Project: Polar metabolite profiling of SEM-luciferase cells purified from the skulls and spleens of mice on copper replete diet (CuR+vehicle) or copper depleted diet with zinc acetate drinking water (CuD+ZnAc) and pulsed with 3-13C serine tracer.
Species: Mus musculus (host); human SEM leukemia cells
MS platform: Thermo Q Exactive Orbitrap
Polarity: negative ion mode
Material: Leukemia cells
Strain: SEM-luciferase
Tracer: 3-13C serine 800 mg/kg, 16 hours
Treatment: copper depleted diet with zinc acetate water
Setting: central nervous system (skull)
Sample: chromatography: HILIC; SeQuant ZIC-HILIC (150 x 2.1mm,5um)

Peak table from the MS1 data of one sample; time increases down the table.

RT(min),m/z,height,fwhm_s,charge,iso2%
8.76,412.064,7.8e5,11,-,-
8.76,408.060,6.4e5,7,-,-
8.76,523.075,6.0e5,20,-,-
8.78,168.043,1.4e6,18,-,-
8.78,358.092,1.3e6,16,-,-
8.78,236.998,5.5e5,23,-,-
8.78,349.059,5.1e5,9,-,-
8.80,199.991,1.4e6,21,-,-
8.80,116.983,1.3e6,33,-,-
8.80,265.057,1.2e6,29,-,-
8.80,88.040,1.2e6,21,-,-
8.80,256.237,1.0e6,8,-,-
8.80,169.015,9.3e5,40,-,-
8.80,426.940,8.0e5,37,-,-
8.80,111.020,7.3e5,41,-,-
8.80,339.960,6.0e5,18,-,-
8.80,732.140,5.9e5,10,-,-
8.80,431.078,5.7e5,24,-,-
8.80,233.031,5.2e5,25,-,-
8.80,373.029,5.2e5,8,-,-
8.80,232.984,4.2e5,25,-,-
8.80,327.182,4.2e5,8,-,-
8.82,145.062,6.6e5,13,-,-
8.82,218.036,4.5e5,8,-,-
8.82,462.079,3.6e5,7,-,-
8.84,182.059,2.9e6,29,-,-
8.84,160.062,8.3e5,13,-,-
8.84,141.020,6.3e5,10,-,-
8.84,331.031,3.6e5,9,-,-
8.86,330.045,1.6e6,13,-,-
8.86,349.043,9.9e5,32,-,-
8.86,178.992,4.4e5,13,-,-
8.88,312.173,9.6e5,99,-,-
8.88,335.063,8.7e5,9,-,-
8.88,437.084,6.2e5,22,-,-
8.88,145.051,5.7e5,25,-,-
8.88,197.007,5.4e5,18,-,-
8.88,276.988,5.1e5,29,-,-
8.88,98.025,4.8e5,8,-,-
8.88,91.717,4.7e5,28,-,-
